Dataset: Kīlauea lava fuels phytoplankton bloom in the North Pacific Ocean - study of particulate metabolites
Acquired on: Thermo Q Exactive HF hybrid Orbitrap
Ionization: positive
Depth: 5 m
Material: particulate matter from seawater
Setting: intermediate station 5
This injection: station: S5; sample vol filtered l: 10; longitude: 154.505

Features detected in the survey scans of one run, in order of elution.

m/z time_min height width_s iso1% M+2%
164.0670 0.52 7.2e5 1 - -
137.9876 0.53 8.6e5 4 - -
172.9771 0.53 7.6e5 2 - -
200.9724 0.53 7.5e5 3 7 -
114.9718 0.53 7.0e5 3 - -
141.0510 0.53 6.9e5 2 - -
133.9270 0.53 3.9e5 2 - -
90.9482 0.53 3.1e5 3 - -
213.9830 0.53 3.0e5 4 - -
111.0921 0.53 2.8e5 3 - -
96.9614 0.53 2.7e5 3 - -
151.9375 0.53 2.7e5 3 - -
136.0619 0.53 1.9e5 3 - -
109.0764 0.53 1.6e5 4 - -
169.9977 0.53 1.6e5 3 - -
103.9560 0.53 1.3e5 3 - -
107.9508 0.53 1.3e5 3 - -
191.9562 0.53 1.3e5 3 - -
112.0873 0.53 1.2e5 3 - -
155.9908 0.53 1.1e5 3 - -
135.9455 0.53 1.0e5 3 - -
215.9800 0.53 1.0e5 3 - -
142.9670 0.53 1.0e5 3 - -
125.9613 0.53 8.3e4 3 - -
331.9162 0.53 7.4e4 3 - -
294.8631 0.53 7.3e4 1 - -
127.9669 0.53 7.3e4 3 - -
201.9726 0.53 7.2e4 3 - -
192.0619 0.53 7.1e4 1 - -
151.0979 0.53 6.4e4 2 - -
293.8551 0.53 6.1e4 2 - -
278.8906 0.53 6.1e4 3 - -
303.8840 0.53 5.8e4 3 - -
275.8891 0.53 5.8e4 2 - -
105.9542 0.53 5.6e4 3 - -
284.8341 0.53 4.4e4 3 - -
112.9562 0.53 4.1e4 2 - -
127.0868 0.53 3.7e4 3 - -
226.9545 0.53 3.4e4 3 - -
122.0195 0.53 5.2e5 3 - -
165.9830 0.53 3.9e5 4 - -
189.9592 0.53 3.8e5 3 - -
121.9664 0.53 2.8e5 4 - -
111.9848 0.53 2.5e5 3 - -
196.0480 0.53 1.8e5 4 - -
130.0864 0.53 1.7e5 4 - -
178.1227 0.53 1.4e5 3 - -
354.0334 0.53 1.4e5 4 - -
166.9432 0.53 1.3e5 3 - -
126.9557 0.53 1.1e5 3 - -
184.5400 0.53 9.8e4 3 - -
207.9252 0.53 7.7e4 3 - -
167.9821 0.53 7.0e4 3 - -
293.9995 0.53 6.4e4 3 - -
139.9823 0.53 6.2e4 3 - -
182.1361 0.53 6.0e4 3 - -
150.0143 0.54 4.5e5 3 - -
97.0653 0.54 3.5e5 4 - -
146.9614 0.54 2.6e5 3 - -
255.0112 0.54 8.0e4 4 - -
184.9610 0.54 6.9e4 3 - -
98.9847 0.54 5.7e4 3 - -
168.9402 0.54 4.1e4 3 - -
296.8564 0.54 3.4e4 2 - -
119.0688 0.54 1.5e5 3 - -
204.9669 0.54 1.3e5 3 - -
217.9540 0.54 6.3e4 3 - -
104.0091 0.54 4.4e4 3 - -
229.0033 0.54 4.1e4 3 - -
173.9162 0.54 3.8e4 3 - -
156.9841 0.55 3.2e5 3 - -
100.1126 0.55 2.4e5 4 - -
227.9829 0.55 2.3e5 3 - -
99.0445 0.55 1.6e5 3 - -
200.9913 0.55 1.1e5 3 - -
104.0710 0.55 5.9e4 3 - -
111.5412 0.55 5.5e4 3 - -
112.0761 0.55 5.2e4 3 - -
231.0190 0.55 3.9e4 2 - -
153.0547 0.55 3.3e4 2 - -
231.1163 0.56 1.7e5 3 - -
184.0031 0.56 1.3e5 3 - -
119.0899 0.56 1.2e5 3 - -
339.0689 0.56 1.0e5 4 - -
174.9947 0.56 8.3e4 3 - -
196.0169 0.56 6.7e4 3 - -
216.0543 0.56 6.3e4 2 - -
222.1126 0.56 6.0e4 3 - -
445.1203 0.56 4.7e4 2 - -
114.0553 0.56 4.6e4 3 - -
157.0858 0.56 4.6e4 2 - -
168.9607 0.56 4.3e4 2 - -
148.5225 0.56 3.9e4 2 - -
115.0757 0.56 6.2e5 4 - -
101.0602 0.56 4.2e5 4 - -
95.0860 0.56 1.9e5 4 - -
133.9681 0.56 1.1e5 3 - -
237.9379 0.56 8.6e4 3 - -
184.0428 0.56 5.3e4 4 - -
125.0235 0.56 4.5e4 2 - -
108.0448 0.57 4.2e5 4 - -
96.0030 0.57 4.1e5 4 12 -
95.0190 0.57 3.7e5 3 - -
173.0302 0.57 3.7e5 3 - -
97.0289 0.57 3.4e5 4 - -
114.0917 0.57 3.1e5 4 - -
260.9539 0.57 1.4e5 2 - -
125.0599 0.57 1.3e5 3 - -
139.0754 0.57 1.3e5 3 - -
111.0444 0.57 1.2e5 3 - -
122.0370 0.57 9.7e4 3 - -
198.0107 0.57 8.9e4 3 - -
171.1380 0.57 8.6e4 3 - -
259.1476 0.57 7.8e4 3 - -
96.0449 0.57 5.4e4 4 - -
185.1537 0.57 5.4e4 2 - -
199.1693 0.57 4.6e4 4 - -
104.0266 0.57 4.3e4 2 - -
209.1537 0.57 4.0e4 2 - -
92.5228 0.57 4.0e4 3 - -
137.1326 0.57 3.9e4 2 - -
111.0557 0.57 3.6e4 2 - -
127.0392 0.57 3.3e4 2 - -
136.0524 0.57 3.2e4 2 - -
225.0294 0.57 3.2e4 3 - -
148.0186 0.57 6.0e5 3 - -
102.0918 0.57 5.7e5 3 - -
94.0657 0.57 4.2e5 4 - -
176.0135 0.57 4.0e5 2 - -
102.0135 0.57 3.9e5 4 - -
113.0601 0.57 3.3e5 4 - -
143.1067 0.57 3.1e5 4 - -
139.1118 0.57 2.8e5 3 - -
136.0217 0.57 2.5e5 3 - -
127.0756 0.57 2.4e5 3 - -
171.0345 0.57 2.3e5 2 - -
113.0965 0.57 2.3e5 3 - -
210.0585 0.57 1.9e5 3 - -
213.0774 0.57 1.7e5 3 - -
153.1275 0.57 1.4e5 3 - -
157.1224 0.57 1.1e5 3 - -
116.0709 0.57 9.5e4 3 - -
135.0442 0.57 8.6e4 3 - -
189.9799 0.57 8.6e4 3 - -
121.1014 0.57 8.6e4 3 - -
137.0598 0.57 8.1e4 3 - -
126.9826 0.57 7.3e4 3 - -
172.0185 0.57 7.1e4 3 - -
155.1067 0.57 6.9e4 3 - -
223.0967 0.57 5.3e4 2 - -
133.0649 0.57 4.4e4 3 - -
323.0914 0.59 8.2e5 2 - -
168.0255 0.59 8.1e5 2 - -
208.0395 0.59 8.7e5 3 - -
191.4892 0.59 8.5e5 2 - -
265.9669 0.59 8.1e5 4 - -
274.4603 0.59 7.9e5 1 - -
316.6108 0.59 7.7e5 1 - -
181.0718 0.59 7.3e5 3 - -
299.4744 0.59 6.2e5 1 - -
291.9287 0.59 6.1e5 2 - -
143.0552 0.59 4.5e5 1 - -
104.0496 0.60 8.5e5 2 - -
287.9662 0.60 8.1e5 2 - -
333.4301 0.60 8.0e5 1 - -
114.5587 0.60 7.8e5 2 - -
98.5507 0.60 7.4e5 3 - -
346.9185 0.60 7.0e5 1 - -
140.5338 0.60 6.1e5 2 - -
327.6119 0.60 5.9e5 1 - -
239.0336 0.60 5.5e5 2 - -
105.4926 0.60 8.7e5 2 - -
104.9083 0.60 8.1e5 2 - -
97.0453 0.60 7.5e5 2 - -
438.9121 0.60 6.4e5 2 - -
188.0618 0.61 8.5e5 4 - -
186.4971 0.61 8.3e5 3 - -
326.6124 0.61 7.6e5 1 - -
281.9393 0.61 6.8e5 2 - -
123.3935 0.61 6.3e5 2 - -
341.4191 0.61 6.2e5 2 - -
394.4112 0.61 8.7e5 2 - -
217.4701 0.61 8.4e5 2 - -
173.9904 0.61 8.3e5 2 - -
148.4920 0.61 8.1e5 3 - -
425.8777 0.61 7.5e5 2 - -
171.5094 0.61 7.5e5 2 - -
178.0152 0.61 7.3e5 3 - -
292.4616 0.61 7.3e5 2 - -
276.4399 0.61 7.1e5 2 - -
92.5229 0.61 6.7e5 2 - -
216.9720 0.61 6.7e5 2 - -
284.0039 0.61 6.6e5 3 - -
260.9880 0.61 6.3e5 1 - -
91.0196 0.61 5.7e5 2 - -
246.9703 0.62 8.8e5 1 - -
453.3815 0.62 8.7e5 2 - -
327.9447 0.62 8.6e5 2 - -
321.9361 0.62 8.6e5 2 - -
306.9390 0.62 8.4e5 2 - -
